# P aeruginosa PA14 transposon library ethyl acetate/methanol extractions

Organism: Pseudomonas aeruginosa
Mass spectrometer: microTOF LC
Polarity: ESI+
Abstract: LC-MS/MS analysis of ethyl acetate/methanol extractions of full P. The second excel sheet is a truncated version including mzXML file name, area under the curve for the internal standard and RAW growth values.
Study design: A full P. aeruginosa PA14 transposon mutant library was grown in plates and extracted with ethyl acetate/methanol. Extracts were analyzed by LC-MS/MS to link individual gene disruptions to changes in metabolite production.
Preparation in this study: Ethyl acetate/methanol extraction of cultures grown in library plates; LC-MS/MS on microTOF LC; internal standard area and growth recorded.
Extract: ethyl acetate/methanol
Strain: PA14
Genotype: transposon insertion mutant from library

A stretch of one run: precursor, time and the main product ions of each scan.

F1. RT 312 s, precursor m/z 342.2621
Peak m/z = 172.0813 159.0679 340.2307 175.0707 197.0793 160.0688 296.2882 162.0607 171.0285 158.0680 272.1944 198.0918 325.2322 214.1016 225.1188 184.0813 212.1012 130.0664 135.0637 179.0219 85.0686 200.1225 215.0211 297.2916 300.2111 173.0801 231.1259 238.1554 254.1739 339.2979 145.0607 186.0844 190.0340 196.0825 240.1564 244.1336
intensity = 999 799 705 388 383 333 322 272 261 216 211 205 205 194 189 183 183 178 172 172 167 167 167 161 161 155 155 155 155 144 139 133 133 133 128 128

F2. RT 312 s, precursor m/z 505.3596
Peak m/z = 153.1297 171.1399 135.1184 172.1402 154.1339 111.1143 83.0856 109.1001 93.0710 95.0883 136.1209 115.0808 284.2663 107.0828 282.0833 173.1439 71.0500 300.2619 97.0654 112.1252 323.0943 85.0333 126.1063 189.1563 92.9869 121.1037 155.0810 435.2312 384.3414 98.0697 153.0594 341.3320 84.0897 191.8395 283.2621 485.2881
intensity = 999 475 372 98 97 80 42 41 30 29 26 23 22 18 18 18 17 17 17 16 16 15 15 15 15 15 15 15 14 14 14 14 13 13 13 13

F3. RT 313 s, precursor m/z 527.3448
Peak m/z = 357.1914 211.1315 381.2632 358.1901 382.2654 169.0482 212.1378 213.1378 187.0686 154.1225 328.7565 411.2077 95.0823 340.1446 245.1040 358.3439 416.2297 97.0627 227.0938 197.1197 201.0227 379.1989 281.1321 167.0018 185.0158 208.0230 370.0697 415.2419 85.0336 142.9081 453.2786 229.1539 263.0508 364.2684 373.1661 305.1353
intensity = 999 987 783 356 195 123 82 75 61 59 56 56 55 53 52 52 47 46 46 44 44 44 43 41 41 41 41 41 40 40 40 38 36 36 36 33

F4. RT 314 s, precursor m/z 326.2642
Peak m/z = 324.2358 172.0779 159.0731 184.0761 198.0928 173.0869 185.0854 186.0979 160.0727 199.1012 183.0730 190.0312 239.1407 248.0939 107.0859 187.0936 212.1085 176.0753 191.0339 296.2163 204.0979 175.0703 146.0492 154.0671 307.1315 128.0610 197.0839 270.1797 252.1462 210.0966 178.0344 197.9798 182.0970 213.1192 224.1116 307.2321
intensity = 999 847 419 317 312 263 192 164 148 121 114 76 56 55 53 53 52 48 47 47 45 43 42 42 42 40 39 39 37 35 34 34 32 32 32 31

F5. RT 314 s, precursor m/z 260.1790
Peak m/z = 175.0657 147.0715 146.0656 188.0709 176.0693 240.2261 258.1840 159.0486 192.0077 157.1040 89.0531 130.0740 104.0474 189.0768 191.0991 202.0904 174.0765
intensity = 999 312 309 280 189 127 124 114 104 101 85 85 81 81 75 72 68

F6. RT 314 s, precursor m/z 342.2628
Peak m/z = 340.2310 172.0775 159.0673 200.1093 158.0614 175.0618 324.2232 160.0781 173.0800 296.3041 198.0895 188.1069 135.1233 199.0934 174.0868 230.1257 244.1279 142.0636 186.0905 185.0797 196.0836 107.0859 195.0758 183.0681 153.1270 210.0873 240.1372 168.0743 146.0589 267.0875 201.1221 228.1257 281.1535 147.0600 301.1540 249.1190
intensity = 999 856 835 578 478 414 385 378 335 335 328 307 300 300 292 285 285 278 264 257 257 243 243 235 228 221 207 200 193 193 185 185 185 178 178 150

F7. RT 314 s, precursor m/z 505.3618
Peak m/z = 153.1296 171.1416 135.1200 97.0680 107.0855 154.1333 136.1208 172.1430 95.0874 93.0732 109.1038 301.1513 83.0877 81.0749 291.1263 111.1077 91.0551 336.9663 173.1443 85.0336 305.1909 125.1350 115.0854 229.1346 129.1307 164.1559 190.1575 324.2303 363.1865 341.3329 505.3610 323.1066
intensity = 999 416 235 95 82 59 55 38 37 28 24 23 20 20 20 19 18 18 17 16 15 14 13 13 12 12 12 12 12 11 11 11

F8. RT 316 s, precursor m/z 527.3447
Peak m/z = 211.1322 381.2601 357.1877 382.2661 169.0512 358.1927 187.0652 461.9724 212.1386 355.1772 359.2134 288.1970 281.0569 218.1167 111.0394 160.0737 246.1098 273.2052 374.2253 423.2677 161.1318 182.9924 203.1022 277.2232 397.1805 384.4418 201.0134 509.2940 424.1730 313.1083 245.1060 301.1488 454.2508 172.1726 245.0310 289.1283
intensity = 999 942 874 249 202 162 104 77 73 70 70 66 61 59 57 56 56 56 56 56 54 54 54 54 54 52 50 50 49 47 45 45 45 44 44 44

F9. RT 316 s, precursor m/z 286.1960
Peak m/z = 186.0582 175.0655 187.0598 188.0721 201.0779 176.0665 202.0872 189.0795 146.0631 174.0563 198.0871 147.0742 200.0698 250.1560 172.0769 184.0855 190.1133 230.1098 171.0704 141.0245 118.0650 133.0566 185.0823 166.9851 158.0640 183.0614 214.1064 269.1746
intensity = 999 961 244 244 218 202 160 155 124 99 91 85 65 65 61 59 59 59 54 52 51 51 47 45 37 37 37 33

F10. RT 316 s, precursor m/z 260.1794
Peak m/z = 175.0661 188.0711 146.0668 176.0740 192.0870 186.0487 219.1251 147.0774 193.0776 189.0777 202.0811 258.1491 130.0665 172.9931
intensity = 999 415 317 251 246 191 191 164 147 142 136 126 115 115

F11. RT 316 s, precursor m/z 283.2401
Peak m/z = 186.0566 175.0671 188.0780 202.0846 189.0808 146.0612 150.0272 130.0665 159.0579 200.0802 221.0351 173.0351 201.0766 147.0675 248.0936 199.1381
intensity = 999 289 243 195 152 133 117 104 101 94 88 78 78 75 71 68

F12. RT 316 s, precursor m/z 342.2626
Peak m/z = 159.0696 324.2292 175.0671 162.0636 340.2274 198.0912 176.0714 186.0894 296.2973 172.0779 300.2225 160.0798 298.3259 172.9764 255.2321 215.1242 158.0640 200.1010 268.1716 254.0726 211.1045 272.1526 181.0661 197.0787 212.1059 182.1054 236.0750 302.1583 109.1069 184.0851 245.0809 312.2346 267.1601 330.1559 258.1527 153.1347
intensity = 999 762 640 614 596 561 517 464 456 394 359 316 316 298 289 272 263 263 254 245 237 237 228 228 228 219 219 219 210 210 210 210 202 202 184 175

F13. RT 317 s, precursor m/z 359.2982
Peak m/z = 153.1292 135.1186 107.0868 296.2930 93.0717 97.0675 95.0884 171.1371 136.1253 154.1346 177.0830 69.0710 79.0536 111.1241 297.3031 81.0781 105.0574 91.0489 83.0655
intensity = 999 436 361 355 296 218 180 177 143 115 115 109 96 96 78 75 62 59 50

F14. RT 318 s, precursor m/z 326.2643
Peak m/z = 324.2344 172.0773 198.0958 185.0849 173.0820 159.0700 184.0769 160.0739 186.0944 199.1002 210.0953 200.1042 214.1230 226.1206 212.1029 224.1086 211.1007 182.0883 197.0826 257.1706 239.1799 300.1895 115.0541 188.0597 201.1038 148.0199 166.0640 183.0649 196.0739 298.2160 144.0838 275.1790 308.2493 157.0879 78.0143 225.1110
intensity = 999 948 447 361 353 351 319 297 128 119 92 73 64 58 47 45 41 37 34 34 32 31 30 30 30 29 29 28 28 28 27 27 27 26 25 25

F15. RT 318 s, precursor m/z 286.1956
Peak m/z = 186.0570 175.0643 188.0732 247.1409 176.0698 146.0658 284.3405 202.0889 187.0620 160.0869 200.0778 174.0605 143.0680 155.0733 147.0637 195.8330 184.0774 211.1139 246.1299 215.0308 227.1320 216.0976 191.0461 240.1271 133.0566 189.0778 195.0667 229.1248 153.0165 182.7942 270.1795 173.0268 183.0701
intensity = 999 830 234 112 106 96 84 82 80 77 75 73 65 65 63 63 59 59 59 57 55 53 49 49 45 45 45 45 43 43 43 41 41

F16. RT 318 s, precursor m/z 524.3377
Peak m/z = 381.2625 357.1904 211.1304 153.1290 171.1423 382.2647 227.0936 219.0214 85.0297 154.1382 169.0507 287.1116 245.0287 120.0261 409.1859 261.2343 358.1946 329.1724 307.9808 499.2892 111.1227 170.9871 184.0632 185.0274 281.0571 355.2175 408.2961 301.1214 397.1914 247.0507 423.2548 299.1302 98.9745 383.2634 240.0481 269.1015
intensity = 999 695 547 253 142 131 104 99 91 78 78 77 70 69 64 62 62 58 56 56 53 53 53 53 53 53 53 51 51 50 50 48 46 46 45 45

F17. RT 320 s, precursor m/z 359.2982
Peak m/z = 153.1288 135.1194 109.1015 97.0666 83.0872 107.0873 136.1224 296.3010 95.0864 171.1373 101.0654 81.0705 154.1365 181.1608 356.3288 111.0799 172.1445 206.1154 115.0775 69.0711 93.0732 99.0825 73.0682 182.0971
intensity = 999 338 186 167 130 129 85 71 69 67 57 55 52 50 48 46 46 45 42 35 34 32 31 31

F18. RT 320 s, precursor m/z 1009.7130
Peak m/z = 171.1408 153.1297 189.1514 293.1249 341.2699 275.1164 359.2849 135.1174 172.1436 154.1336 239.0982 129.0581 190.1505 360.2866 111.0470 147.0665 257.1051 294.1295 323.2575 171.0613 85.0315 97.0608 201.0804 342.2744 111.1223 143.1086 296.0081 258.1064 173.1444 183.0703
intensity = 999 643 377 128 126 109 108 107 83 72 64 46 45 44 44 43 29 26 23 22 20 19 16 15 12 11 11 11 10 10

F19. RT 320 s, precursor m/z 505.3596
Peak m/z = 153.1305 171.1410 135.1184 154.1316 97.0675 107.0884 172.1477 111.1177 109.1038 95.0886 93.0688 143.1059 83.0877 136.1255 200.1111 181.1638 115.0786 129.1263 310.9077 189.1394 203.0249 259.1168 85.0277 152.1192 112.0831 171.0623 199.1716
intensity = 999 471 300 105 67 67 51 50 33 31 24 19 19 17 16 16 14 14 14 13 12 12 11 11 10 10 10

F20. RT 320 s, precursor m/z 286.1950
Peak m/z = 175.0649 186.0582 188.0682 202.0874 147.0687 146.0601 201.0832 174.0583 284.3363 187.0613 200.0796 230.1127 189.0749 190.0785 216.1167 196.0622 199.0909 133.0568 182.0541 203.9705 203.0690 175.1463 214.0881 180.0815 198.0965
intensity = 999 913 267 235 171 152 129 124 114 112 70 68 55 55 54 52 51 49 49 46 44 41 41 39 39

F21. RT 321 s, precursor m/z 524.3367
Peak m/z = 381.2654 211.1318 357.1931 263.0406 153.1240 171.1411 135.1191 350.2460 169.0509 187.0562 266.1614 512.8108 154.1384 331.1301 347.1331 225.0239 263.1129 305.1243 229.1637 311.1261 203.0923 241.0865 288.1975 413.1796 437.2294 214.1254 421.4738 245.1113 269.1332 281.1323 255.1409 313.1427 328.1098 356.1515 129.0583 186.0838
intensity = 999 930 650 240 169 148 139 123 113 104 97 97 95 90 79 74 72 72 69 69 67 67 67 67 65 62 62 60 60 58 55 55 55 55 53 53

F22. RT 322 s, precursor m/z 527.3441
Peak m/z = 381.2599 357.1882 211.1309 382.2626 212.1363 145.0646 135.1305 175.0615 95.0946 280.2026 229.1439 291.1584 480.1909 419.8127 510.3300 341.2146 439.2299 169.0462 213.1707 426.0521 251.1347 263.1124 312.2908 512.3190 525.3417 239.0910
intensity = 999 828 624 168 144 87 84 84 79 71 68 68 68 65 65 62 62 60 57 57 54 54 54 54 54 52

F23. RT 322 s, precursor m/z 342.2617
Peak m/z = 159.0697 172.0769 296.2926 325.2405 175.0585 186.1008 227.1414 324.2474 254.1639 311.3004 146.0566 162.0692 176.0665 340.2620 173.0894 189.0688 200.1016 144.0760 174.0426 271.1440 188.0694 202.0992 161.0509 245.1507 171.1203 214.1249 101.0268 156.0510 184.0847 296.2158 201.0133 199.1110 230.1097 256.0167 259.1469
intensity = 999 403 349 251 224 206 193 166 161 161 139 134 134 134 125 125 125 121 121 121 117 117 112 112 108 108 103 99 99 99 94 90 85 85 85

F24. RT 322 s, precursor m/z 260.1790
Peak m/z = 175.0638 147.0706 258.1391 148.0740 188.0623 189.0743 200.0715 186.0570 139.0859 146.0643 144.0454 176.0715 162.0554 174.0594 198.0901
intensity = 999 333 222 178 160 160 138 133 115 111 107 107 93 93 84

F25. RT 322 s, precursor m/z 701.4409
Peak m/z = 409.2900 315.1046 555.3424 333.1133 503.2323 211.1322 169.0476 316.1096 410.2972 239.1501 177.1083 357.1980 387.2086 531.2819 129.0580 265.1427 589.3116 411.2788 159.0350 358.2051 505.2390 562.3029 412.7124 556.3732 385.2448
intensity = 999 759 282 142 142 110 108 96 90 88 78 78 64 62 58 54 54 52 48 48 44 44 42 36 26

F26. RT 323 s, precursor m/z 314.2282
Peak m/z = 186.0599 176.0665 175.0664 312.2301 188.0734 171.0956 187.0648 296.2048 189.0722 153.0716 198.0935 199.0688 170.0948 174.0594 147.0739 146.0643 200.0746 223.1378 149.0218 201.0795 159.0719 172.0808 209.0863 148.0469 214.0876 245.1207 208.1146 263.0503 184.1149 287.2238 107.0527 268.1991 227.0934 169.0919 185.0679
intensity = 999 933 905 868 839 632 594 585 490 481 462 434 424 406 377 349 349 339 311 311 283 273 273 236 236 236 226 226 217 217 207 207 198 189 179

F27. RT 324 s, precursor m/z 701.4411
Peak m/z = 315.1012 409.2914 555.3474 503.2559 357.1997 531.2791 211.1351 316.1072 333.1122 410.2928 239.1593 111.0458 213.0717 169.0470 332.1616 282.2755 203.0784 408.2856 305.0560 385.2232 358.1855 379.1725 479.8545 187.0318 288.2069 331.2329 513.2269 438.2141 255.1397 143.0752 532.2731 556.3372 239.0903 263.0497 227.0159 379.0608
intensity = 999 845 759 320 219 212 195 188 181 167 160 125 125 122 118 115 111 111 108 108 104 104 104 101 97 97 97 94 90 87 87 87 84 84 80 80

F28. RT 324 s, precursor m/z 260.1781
Peak m/z = 175.0663 176.0699 147.0634 146.0619 186.0570 174.0674 78.0478 221.0724 172.0801 162.0469 188.0672 200.1191 159.0748 129.0577
intensity = 999 178 171 164 131 124 104 97 94 77 77 77 74 70

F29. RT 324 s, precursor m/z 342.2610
Peak m/z = 159.0715 324.2263 172.0755 162.0578 284.1957 199.1015 228.1409 123.1178 180.0891 214.1212 230.1134 254.1531 188.0752 281.1736 160.0651 200.1048 297.3130 158.0635 176.9976 183.0694 236.1232 225.1280 184.0712 244.1531 162.8918 186.1028 340.2688
intensity = 999 637 534 344 284 258 258 250 250 250 250 250 232 232 224 224 224 207 207 207 198 181 172 172 164 164 112

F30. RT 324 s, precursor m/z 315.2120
Peak m/z = 175.0639 315.2133 176.0688 188.0739 189.0859 313.2256 174.0626 146.0612 312.1974 162.0631 120.0466 102.0992 211.1039 306.8287 298.1929 143.0752 161.0478 186.0481 213.1555 296.3138 154.0189 168.0819 183.0674 302.0909 201.0547 160.0651 187.0667 221.1008 216.1012 228.1024 191.1159 255.1804 297.3570
intensity = 999 326 200 198 157 137 132 115 106 103 100 97 97 86 83 80 80 77 77 77 74 74 74 74 72 66 66 63 57 57 54 54 54

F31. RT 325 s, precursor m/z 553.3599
Peak m/z = 407.2797 211.1346 551.3651 357.1896 409.2835 340.3195 214.9926 270.1869 201.1122 304.2216 359.2479 239.1692 153.1264 289.1924 410.2676 326.1024 408.2880 264.2295
intensity = 999 723 469 410 335 268 254 224 216 216 216 209 194 186 186 164 157 142

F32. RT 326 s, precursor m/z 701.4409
Peak m/z = 409.2927 315.1106 211.1310 555.3536 503.2480 410.2940 255.1302 333.1335 556.3486 187.0525 558.3499 504.2450 531.2784 385.2163 245.0409 169.0422 537.2122 357.1897 316.1206 292.1272 183.0699 495.0110 190.1572 305.1125 362.2997 411.2987 127.0386 314.0731 555.4800 221.1054 239.1569 401.1790 331.0714 334.1474 205.0456 257.0375
intensity = 999 786 361 340 308 239 98 98 97 84 81 73 73 70 67 65 63 57 53 50 48 48 47 45 44 44 43 43 43 41 40 40 38 38 37 37

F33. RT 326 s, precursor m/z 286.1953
Peak m/z = 186.0576 175.0649 147.0686 188.0725 284.3353 176.0750 174.0587 146.0595 166.0639 158.0639 197.0836 184.1149 202.0929 159.0672 162.0554 185.0935 198.0960 200.0701 271.2070 203.0971 273.2050 189.0776 257.1332 119.0713 218.0695 268.1819 181.0746 226.0955 212.0824 187.0603
intensity = 999 591 228 199 161 154 107 100 100 81 81 78 76 74 69 62 59 59 59 57 57 55 55 52 50 50 47 45 40 36

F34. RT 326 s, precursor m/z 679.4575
Peak m/z = 199.1725 181.1601 153.1291 171.1406 163.1511 239.0950 111.0483 154.1343 200.1729 135.1200 164.1560 275.1187 201.0806 153.0606 189.1531 85.0294 111.1162 217.1791 172.1432 182.1621 171.0737 125.1017 129.0612 97.0685 147.0636 293.1245 173.1440 136.1230 257.1075 83.0839 154.0589 179.0698 157.0503 113.0634 183.1679 195.0665
intensity = 999 963 888 831 571 182 175 155 126 122 118 116 96 90 84 73 69 67 63 62 57 51 51 51 49 49 48 47 43 40 39 39 35 31 31 31

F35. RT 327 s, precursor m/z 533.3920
Peak m/z = 153.1292 181.1606 163.1501 199.1740 138.1329 179.1378 137.1338 171.1470 161.1275 136.1177 97.0653 384.2667 251.1347 110.1077 284.2609 151.1535 135.1177 182.1616 133.1080 200.1828 121.1108 233.0779 427.1975 522.0161 531.4514 111.1132 154.1222 529.3229 155.1446 111.0461 197.1104 217.1293 531.2969
intensity = 999 418 347 244 235 167 141 138 132 125 122 106 103 96 96 93 90 90 87 84 74 74 74 74 74 67 67 67 64 61 61 61 58

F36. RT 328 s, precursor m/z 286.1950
Peak m/z = 186.0575 175.0638 188.0711 146.0586 201.0832 189.0786 200.0746 147.0722 187.0693 159.0672 214.0794 198.0960 185.9182 202.0901 272.2997 128.0535 259.1880 176.0733 199.2460 129.0218 152.0953 174.0642 199.9934 238.1359 160.0736 162.0554 284.3303 230.1286 178.0766
intensity = 999 603 285 247 183 178 173 164 133 114 97 95 90 83 81 78 76 71 71 69 69 66 64 62 59 55 50 47 45

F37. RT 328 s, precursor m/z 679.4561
Peak m/z = 181.1603 199.1713 153.1311 163.1504 171.1393 135.1157 111.0461 125.0992 239.0947 85.0687 107.0899 257.0981 171.0639 215.1521 200.1759 139.1160 147.0597 109.1068 115.1090 369.2970 172.1390 154.1347 317.2098 275.1124 182.1655 101.0588 108.0906 213.1002 83.0505 95.0862 165.1534 97.1127 127.0386 677.3033 159.0672 173.0937
intensity = 999 807 681 543 531 204 164 164 128 116 102 97 95 93 90 88 83 80 67 66 60 59 59 55 54 52 52 52 50 50 48 47 47 47 45 45

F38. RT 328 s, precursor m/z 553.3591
Peak m/z = 211.1330 407.2804 357.1964 408.2741 385.2277 187.0584 175.1206 314.2086 253.1082 383.1953 382.2702 297.2369 265.1842 198.0512 173.0405 358.1910 433.9294 239.1674 365.2294 249.1890 296.0732 410.2881 204.0338 155.9873 219.1250 311.2667 254.1436 551.3542 288.1154 550.6296
intensity = 999 884 758 402 256 226 216 201 196 181 171 156 151 141 131 131 131 126 126 120 120 120 115 105 105 105 100 100 85 65

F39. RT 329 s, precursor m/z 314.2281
Peak m/z = 175.0657 188.0724 146.0643 303.6779 296.3210 200.0873 172.0805 231.0486 95.0883 189.0776 186.0756 176.0665 312.1863 270.2422 297.3248 216.1162 230.1194 266.0672 105.0769 269.1013
intensity = 999 455 300 228 211 200 189 178 166 166 161 150 139 133 128 122 122 122 117 117

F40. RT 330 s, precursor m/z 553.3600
Peak m/z = 357.1844 407.2725 187.0635 211.1291 409.2830 408.2836 212.1391 169.0421 246.1894 256.1286 129.0579 254.1230 358.1862 339.1804 309.1447 174.0592 350.1495 358.0733 307.0414 360.1914 383.2051 409.1330 514.1235 270.2314 550.6226 182.1653 252.1514 286.1659 245.0444
intensity = 999 945 468 360 346 252 162 158 153 153 144 144 135 126 122 113 113 113 94 94 94 94 94 90 90 85 85 85 72
